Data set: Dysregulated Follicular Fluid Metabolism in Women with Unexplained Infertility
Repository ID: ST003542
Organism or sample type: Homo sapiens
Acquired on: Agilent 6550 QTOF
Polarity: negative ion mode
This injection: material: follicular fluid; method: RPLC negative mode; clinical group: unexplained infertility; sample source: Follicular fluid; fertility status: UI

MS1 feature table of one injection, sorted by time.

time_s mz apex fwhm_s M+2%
239 118.0241 5.8e2 23 -
239 411.1117 5.0e2 80 -
239 284.9881 5.0e2 9 -
239 314.9799 4.8e2 6 -
239 348.8803 4.1e2 17 -
239 112.9212 2.8e2 20 -
240 282.9761 6.1e2 6 -
240 447.0850 6.0e2 8 -
240 167.0151 4.7e2 15 -
240 238.9896 4.4e2 36 -
242 154.9475 1.3e3 14 -
242 340.9963 9.0e2 40 -
242 266.7951 6.5e2 33 -
242 244.9974 6.4e2 18 -
242 308.9920 6.2e2 29 -
242 296.9926 5.1e2 24 -
242 257.9197 3.9e2 23 -
242 260.9188 3.8e2 14 -
242 315.8264 3.2e2 16 -
245 134.8628 1.4e3 42 -
245 213.0170 1.1e3 36 -
245 178.9898 7.8e2 14 -
245 236.9832 6.2e2 16 -
245 374.9841 5.4e2 13 -
245 170.8806 4.4e2 17 -
247 162.9949 7.0e2 55 -
247 126.9001 5.5e2 34 -
247 140.9920 5.3e2 36 -
247 200.9924 5.2e2 33 -
247 174.9957 4.6e2 30 -
248 304.9776 9.5e2 33 -
248 230.9535 8.0e2 47 -
248 212.9934 7.8e2 18 -
248 332.9932 7.1e2 25 -
248 289.0972 6.0e2 23 -
248 152.9781 5.2e2 13 -
248 192.8812 5.0e2 14 -
248 246.9208 4.8e2 12 -
248 221.1101 4.5e2 11 -
248 442.0713 4.3e2 17 -
249 242.0740 7.1e2 66 -
249 306.9915 6.4e2 37 -
249 188.9930 6.0e2 34 -
249 370.9887 5.8e2 35 -
249 190.9898 5.1e2 23 -
249 281.2409 4.0e2 26 -
249 215.0277 2.9e2 12 -
251 410.0466 1.6e3 22 -
251 286.9874 8.4e2 36 -
251 543.9364 7.6e2 19 -
251 494.0061 6.3e2 14 -
251 310.9854 5.5e2 13 -
251 292.9988 5.2e2 21 -
251 545.9384 4.4e2 22 -
251 496.0087 4.3e2 10 -
251 450.0075 4.1e2 19 -
251 224.8426 4.1e2 17 -
253 174.8342 3.6e3 158 -
253 384.1107 1.3e3 22 -
253 713.1998 1.3e3 12 -
253 214.9913 8.8e2 9 -
253 344.9889 6.5e2 13 -
253 412.1138 5.8e2 19 -
253 224.9879 5.6e2 16 -
253 178.0834 5.5e2 27 -
253 448.0092 5.1e2 27 -
253 233.8571 5.0e2 21 -
253 547.9578 5.0e2 15 -
253 378.9875 4.9e2 14 -
253 445.0017 4.7e2 12 -
253 441.9993 4.5e2 22 -
253 352.1023 3.8e2 11 -
253 223.0917 3.5e2 12 -
256 432.0410 5.1e3 25 61
256 655.2424 4.5e3 13 8
256 426.0240 4.2e3 22 -
256 633.2610 4.1e3 12 -
256 288.0942 2.7e3 20 -
256 428.0214 2.5e3 27 29
256 436.0525 2.1e3 22 -
256 489.9992 1.4e3 26 102
256 485.9794 1.3e3 27 54
256 483.9835 1.2e3 32 -
256 390.0558 1.0e3 25 -
256 154.9437 8.4e2 16 -
256 318.9841 8.2e2 13 -
256 414.0984 7.1e2 17 -
256 541.9411 5.8e2 24 -
256 368.9876 5.7e2 11 -
256 402.9938 5.5e2 21 -
256 715.1978 4.9e2 13 -
256 787.1284 3.9e2 9 -
256 707.1850 3.5e2 13 -
258 412.0451 1.5e3 22 -
258 218.9850 8.4e2 8 -
258 336.9871 7.9e2 15 -
258 427.0211 7.5e2 12 -
258 549.9561 7.3e2 26 -
258 450.9964 5.7e2 17 -
258 432.9975 5.6e2 31 -
258 447.0863 5.3e2 33 -
258 303.0022 5.1e2 22 -
258 392.0574 3.8e2 28 -
258 420.9887 3.5e2 14 -
259 209.0894 1.4e3 18 -
259 358.9838 9.8e2 16 -
259 400.1827 7.0e2 13 -
259 294.9787 6.0e2 16 -
259 416.9916 6.0e2 15 -
259 394.9866 5.9e2 29 -
259 401.0000 5.7e2 25 -
259 231.8718 3.7e2 10 -
259 156.9876 3.4e2 12 -
259 202.9589 3.3e2 21 -
259 601.8980 3.1e2 12 -
260 280.9798 1.3e3 18 -
260 258.8146 1.1e3 68 -
260 154.9546 9.6e2 19 -
260 186.9947 7.4e2 37 -
260 272.9936 6.8e2 17 -
260 328.9941 6.7e2 19 -
260 438.0468 6.6e2 10 -
260 319.0322 3.8e2 13 -
260 469.0116 3.6e2 13 -
260 332.9100 3.0e2 16 -
260 178.8331 2.7e2 14 -
261 228.9849 1.2e3 67 -
261 137.0205 8.2e2 35 -
261 276.9883 8.1e2 37 -
261 222.9948 6.6e2 26 -
261 210.9888 5.6e2 15 -
261 312.9918 5.6e2 15 -
261 173.8369 5.2e2 65 -
261 176.9923 5.2e2 36 -
261 203.8304 4.8e2 11 -
261 202.8244 4.1e2 17 -
262 274.9873 9.9e2 36 -
262 232.9227 5.4e2 20 -
262 261.1312 5.3e2 18 -
262 285.1188 3.1e2 11 -
264 256.8181 1.1e3 11 -
264 334.9881 9.5e2 19 -
264 195.0976 8.2e2 34 -
264 165.8348 7.4e2 132 -
264 258.9869 6.3e2 19 -
264 430.9988 5.7e2 19 -
264 237.0866 4.9e2 46 -
264 229.0483 3.7e2 18 -
264 180.8549 3.6e2 12 -
264 339.1325 3.5e2 26 -
264 135.0400 3.3e2 12 -
267 198.9493 3.0e3 179 -
267 185.1130 1.7e3 20 -
267 217.8450 1.4e3 94 -
267 322.9863 9.8e2 17 -
267 352.9909 8.5e2 36 -
267 207.0018 6.6e2 11 -
267 360.9845 6.4e2 10 -
267 472.9962 3.8e2 27 -
269 163.8366 1.7e3 207 -
269 254.9828 1.4e3 35 -
269 236.9880 1.1e3 33 -
269 193.0799 9.9e2 11 -
269 159.8468 9.2e2 11 -
269 400.9946 7.3e2 20 -
269 378.9962 7.3e2 14 -
269 313.0046 6.3e2 15 -
269 270.9046 6.3e2 42 -
269 196.9804 5.3e2 15 -
269 463.0024 3.8e2 16 -
269 174.9941 3.4e2 12 -
270 239.0867 1.2e3 44 -
270 248.9914 8.9e2 19 -
270 191.1032 8.4e2 44 -
270 308.9916 7.8e2 24 -
270 178.0188 7.2e2 23 -
270 266.7983 6.4e2 14 -
270 362.9915 6.3e2 26 -
270 252.9863 6.2e2 48 -
270 159.8734 5.7e2 12 -
271 166.9193 1.3e3 54 -
271 298.9887 9.8e2 25 -
271 178.9848 8.7e2 36 -
271 283.0379 8.2e2 15 -
271 192.8827 6.7e2 11 -
271 388.9907 6.4e2 27 -
271 167.0158 4.4e2 17 -
272 264.9850 1.2e3 14 -
272 282.9775 1.0e3 24 -
272 224.9920 9.7e2 13 -
272 268.9788 8.5e2 11 -
272 398.9976 7.6e2 32 -
272 270.7931 7.4e2 39 -
272 262.8468 6.1e2 11 -
272 202.7971 5.4e2 11 -
272 175.8365 5.3e2 90 -
272 296.9471 5.2e2 15 -
272 271.0162 4.5e2 53 -
272 152.9732 4.4e2 13 -
272 381.9522 4.2e2 16 -
